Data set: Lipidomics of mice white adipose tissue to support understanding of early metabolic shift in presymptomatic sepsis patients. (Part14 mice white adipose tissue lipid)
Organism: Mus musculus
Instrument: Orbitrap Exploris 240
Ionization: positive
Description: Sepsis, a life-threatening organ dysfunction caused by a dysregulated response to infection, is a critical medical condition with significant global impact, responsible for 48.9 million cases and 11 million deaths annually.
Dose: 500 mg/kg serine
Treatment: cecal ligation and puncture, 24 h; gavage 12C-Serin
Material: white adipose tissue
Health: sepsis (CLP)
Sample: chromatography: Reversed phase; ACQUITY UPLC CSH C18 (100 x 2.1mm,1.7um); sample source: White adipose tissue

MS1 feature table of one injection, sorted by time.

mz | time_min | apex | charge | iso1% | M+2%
341.269 | 1.88 | 2.8e5 | - | - | -
333.151 | 1.88 | 2.7e5 | 1 | 17 | -
746.343 | 1.88 | 2.7e5 | - | - | -
505.086 | 1.88 | 2.5e5 | 1 | 40 | 32
309.279 | 1.88 | 2.4e5 | 1 | 19 | -
403.139 | 1.88 | 2.4e5 | - | - | -
515.124 | 1.88 | 2.3e5 | 1 | 27 | -
453.153 | 1.88 | 2.2e5 | - | - | -
678.355 | 1.88 | 2.0e5 | - | - | -
232.928 | 1.88 | 2.0e5 | - | - | -
255.944 | 1.88 | 1.9e5 | - | - | -
463.109 | 1.88 | 1.9e5 | - | - | -
309.242 | 1.88 | 1.9e5 | 1 | 18 | -
331.248 | 1.88 | 1.9e5 | - | - | -
830.552 | 1.88 | 1.9e5 | - | - | -
393.240 | 1.88 | 1.9e5 | - | - | -
401.139 | 1.88 | 1.8e5 | - | - | -
695.329 | 1.88 | 1.8e5 | - | - | -
911.576 | 1.88 | 1.8e5 | - | - | -
754.378 | 1.88 | 1.7e5 | 1 | 49 | -
313.274 | 1.89 | 1.6e6 | 1 | 21 | -
523.097 | 1.89 | 9.7e5 | 1 | 47 | 34
299.258 | 1.89 | 6.2e5 | 1 | 20 | -
297.279 | 1.89 | 5.4e5 | 1 | 21 | -
428.374 | 1.89 | 3.9e5 | 1 | 28 | -
808.570 | 1.89 | 3.0e5 | 1 | 53 | -
341.305 | 1.89 | 2.6e5 | 1 | 22 | -
540.124 | 1.89 | 2.6e5 | 1 | 47 | 34
546.353 | 1.90 | 6.4e5 | - | - | -
427.303 | 1.92 | 1.3e6 | 1 | 23 | -
628.500 | 1.92 | 3.9e5 | 1 | 34 | -
443.277 | 1.92 | 2.5e5 | 1 | 21 | -
422.348 | 1.92 | 2.3e5 | 1 | 19 | -
387.311 | 1.94 | 7.7e5 | 1 | 23 | -
450.379 | 1.94 | 4.7e5 | 1 | 29 | -
358.332 | 1.94 | 3.2e5 | 1 | 25 | -
405.321 | 1.94 | 1.9e5 | 1 | 21 | -
464.394 | 1.94 | 1.7e5 | - | - | -
335.256 | 1.95 | 2.5e5 | 1 | 24 | -
584.473 | 1.98 | 4.0e5 | 1 | 32 | -
523.097 | 1.99 | 4.7e5 | - | - | -
207.033 | 2.01 | 6.7e5 | - | - | -
375.095 | 2.02 | 2.3e6 | 1 | 15 | -
568.192 | 2.02 | 1.8e6 | 1 | 54 | 44
224.063 | 2.02 | 1.4e6 | - | - | -
281.052 | 2.02 | 1.2e6 | - | - | -
581.187 | 2.02 | 1.1e6 | - | - | -
248.059 | 2.02 | 7.9e5 | - | - | -
540.447 | 2.02 | 7.0e5 | - | - | -
227.448 | 2.02 | 6.9e5 | - | - | -
285.010 | 2.02 | 6.7e5 | - | - | -
429.089 | 2.02 | 4.8e5 | - | - | -
430.389 | 2.02 | 4.4e5 | - | - | -
389.397 | 2.02 | 3.4e5 | - | - | -
315.093 | 2.03 | 2.3e6 | 1 | 31 | 26
446.120 | 2.03 | 1.6e6 | - | - | -
227.022 | 2.03 | 1.0e6 | - | - | -
225.061 | 2.03 | 8.4e5 | - | - | -
447.118 | 2.03 | 8.3e5 | - | - | -
503.107 | 2.03 | 6.0e5 | - | - | -
267.000 | 2.03 | 4.4e5 | - | - | -
203.086 | 2.05 | 1.7e6 | - | - | -
482.324 | 2.05 | 7.8e5 | - | - | -
518.369 | 2.06 | 1.2e6 | 1 | 39 | -
523.324 | 2.06 | 5.3e5 | - | - | -
707.503 | 2.07 | 1.8e6 | 1 | 40 | 11
714.606 | 2.07 | 6.4e5 | - | - | -
419.277 | 2.07 | 5.6e5 | - | - | -
715.609 | 2.07 | 4.9e5 | - | - | -
706.506 | 2.07 | 3.4e5 | - | - | -
1360.072 | 2.07 | 3.2e5 | - | - | -
435.182 | 2.07 | 3.1e5 | - | - | -
367.194 | 2.07 | 2.9e5 | - | - | -
686.574 | 2.08 | 1.8e6 | 1 | 37 | -
415.237 | 2.08 | 1.7e6 | - | - | -
690.532 | 2.08 | 1.2e6 | - | - | -
496.421 | 2.08 | 5.2e5 | - | - | -
483.224 | 2.08 | 3.3e5 | - | - | -
952.873 | 2.08 | 3.0e5 | - | - | -
727.601 | 2.08 | 2.2e5 | - | - | -
304.300 | 2.08 | 1.7e5 | - | - | -
321.242 | 2.09 | 1.3e6 | 1 | 28 | -
295.263 | 2.09 | 2.9e5 | - | - | -
214.918 | 2.09 | 2.8e5 | - | - | -
468.389 | 2.09 | 2.2e5 | - | - | -
263.237 | 2.09 | 2.1e5 | - | - | -
632.153 | 2.09 | 2.0e5 | - | - | -
270.315 | 2.10 | 4.6e5 | 1 | 17 | -
523.097 | 2.10 | 3.7e5 | - | - | -
597.116 | 2.10 | 3.1e5 | - | - | -
615.143 | 2.10 | 1.8e5 | - | - | -
614.142 | 2.11 | 2.7e5 | - | - | -
282.905 | 2.11 | 2.1e5 | - | - | -
452.395 | 2.12 | 3.5e5 | 1 | 27 | -
461.266 | 2.14 | 2.5e5 | 1 | 28 | -
714.605 | 2.15 | 1.7e6 | 1 | 40 | 11
742.637 | 2.15 | 1.3e6 | 1 | 43 | -
440.337 | 2.15 | 6.6e5 | 1 | 35 | -
423.311 | 2.15 | 3.9e5 | - | - | -
728.626 | 2.15 | 3.6e5 | - | - | -
741.640 | 2.15 | 3.2e5 | - | - | -
445.292 | 2.17 | 8.3e5 | 1 | 27 | -
401.247 | 2.17 | 2.0e5 | - | - | -
425.222 | 2.18 | 3.6e5 | - | - | -
736.454 | 2.18 | 2.0e5 | - | - | -
714.473 | 2.19 | 1.6e6 | 1 | 48 | 12
685.520 | 2.19 | 9.9e5 | 1 | 30 | -
797.475 | 2.19 | 5.4e5 | 1 | 41 | 21
813.501 | 2.19 | 2.4e5 | - | - | -
433.209 | 2.19 | 2.1e5 | - | - | -
431.209 | 2.19 | 2.1e5 | - | - | -
651.537 | 2.19 | 2.0e5 | 1 | 46 | -
669.548 | 2.19 | 2.0e5 | 1 | 46 | -
419.230 | 2.19 | 1.8e5 | - | - | -
685.578 | 2.20 | 2.2e6 | - | - | -
762.504 | 2.20 | 1.9e6 | 1 | 47 | 15
735.485 | 2.20 | 1.9e6 | 1 | 40 | 39
331.284 | 2.20 | 1.8e6 | 1 | 21 | -
541.412 | 2.20 | 1.7e6 | 2 | 63 | -
379.282 | 2.20 | 1.4e6 | 1 | 16 | -
1037.772 | 2.20 | 1.2e6 | 1 | 68 | 32
683.544 | 2.20 | 1.2e6 | 1 | 23 | -
694.045 | 2.20 | 1.1e6 | 2 | 66 | -
761.501 | 2.20 | 9.4e5 | - | - | -
706.550 | 2.20 | 8.8e5 | 2 | 104 | -
697.537 | 2.20 | 8.5e5 | 2 | 82 | -
788.519 | 2.20 | 7.9e5 | 1 | 46 | -
680.535 | 2.20 | 7.8e5 | 2 | 89 | -
1063.787 | 2.20 | 5.8e5 | 1 | 59 | -
740.490 | 2.20 | 5.7e5 | 1 | 50 | -
684.529 | 2.20 | 5.7e5 | 2 | 82 | -
710.543 | 2.20 | 5.7e5 | 1 | 62 | -
432.227 | 2.20 | 5.4e5 | - | - | -
399.259 | 2.20 | 5.3e5 | 1 | 44 | -
729.535 | 2.20 | 5.3e5 | 1 | 64 | 32
953.733 | 2.20 | 4.7e5 | 1 | 58 | -
729.487 | 2.20 | 4.5e5 | 1 | 43 | -
704.584 | 2.20 | 4.3e5 | 1 | 34 | -
369.240 | 2.20 | 4.2e5 | 1 | 33 | -
769.472 | 2.20 | 3.8e5 | 1 | 47 | -
1006.645 | 2.20 | 3.6e5 | 1 | 62 | -
755.552 | 2.20 | 3.4e5 | 1 | 68 | -
357.300 | 2.20 | 3.3e5 | - | - | -
1036.774 | 2.20 | 3.2e5 | - | - | -
447.100 | 2.20 | 2.9e5 | - | - | -
749.505 | 2.20 | 2.6e5 | - | - | -
711.046 | 2.20 | 2.4e5 | - | - | -
723.380 | 2.20 | 2.3e5 | 1 | 41 | -
834.402 | 2.20 | 2.2e5 | 1 | 67 | -
456.263 | 2.20 | 2.2e5 | - | - | -
425.275 | 2.20 | 2.2e5 | - | - | -
352.178 | 2.20 | 2.1e5 | - | - | -
348.311 | 2.20 | 2.1e5 | - | - | -
797.545 | 2.20 | 2.1e5 | - | - | -
408.369 | 2.20 | 1.9e5 | - | - | -
311.151 | 2.20 | 1.9e5 | - | - | -
641.429 | 2.20 | 1.8e5 | - | - | -
1023.696 | 2.20 | 1.7e5 | 1 | 67 | 94
711.593 | 2.21 | 7.6e5 | - | - | -
706.507 | 2.21 | 7.4e5 | - | - | -
638.420 | 2.21 | 6.7e5 | 1 | 53 | -
798.426 | 2.21 | 6.0e5 | 1 | 48 | 24
712.514 | 2.21 | 6.0e5 | - | - | -
339.289 | 2.21 | 4.0e5 | - | - | -
709.543 | 2.21 | 2.9e5 | - | - | -
609.467 | 2.21 | 2.6e5 | 1 | 53 | -
515.161 | 2.21 | 2.5e5 | 1 | 29 | 45
739.528 | 2.21 | 2.2e5 | - | - | -
350.254 | 2.21 | 2.0e5 | - | - | -
990.678 | 2.21 | 1.8e5 | 1 | 42 | -
716.549 | 2.22 | 2.2e6 | - | - | -
732.521 | 2.22 | 5.7e5 | - | - | -
499.189 | 2.22 | 3.7e5 | - | - | -
533.280 | 2.22 | 3.0e5 | - | - | -
483.226 | 2.23 | 5.8e5 | 1 | 30 | -
327.289 | 2.23 | 4.6e5 | - | - | -
623.456 | 2.23 | 2.9e5 | 1 | 30 | -
437.219 | 2.23 | 1.8e5 | - | - | -
368.201 | 2.24 | 4.8e5 | 1 | 19 | -
582.458 | 2.24 | 2.3e5 | - | - | -
448.185 | 2.25 | 4.5e5 | 1 | 48 | 20
673.471 | 2.25 | 2.8e5 | - | - | -
727.600 | 2.25 | 2.4e5 | - | - | -
203.081 | 2.25 | 2.1e5 | - | - | -
250.178 | 2.25 | 1.9e5 | - | - | -
388.254 | 2.25 | 1.9e5 | - | - | -
228.196 | 2.26 | 7.0e5 | 1 | 13 | -
408.308 | 2.26 | 6.3e5 | 1 | 25 | -
505.086 | 2.26 | 3.7e5 | 1 | 48 | 31
459.416 | 2.26 | 3.4e5 | - | - | -
431.384 | 2.26 | 3.3e5 | - | - | -
778.673 | 2.26 | 2.9e5 | - | - | -
476.216 | 2.26 | 2.5e5 | 1 | 32 | -
347.316 | 2.26 | 1.8e5 | - | - | -
226.180 | 2.26 | 1.7e5 | - | - | -
411.182 | 2.26 | 1.7e5 | - | - | -
522.204 | 2.26 | 1.7e5 | - | - | -
484.417 | 2.27 | 2.4e5 | - | - | -
445.401 | 2.27 | 2.0e5 | - | - | -
314.342 | 2.28 | 2.1e5 | 1 | 28 | -
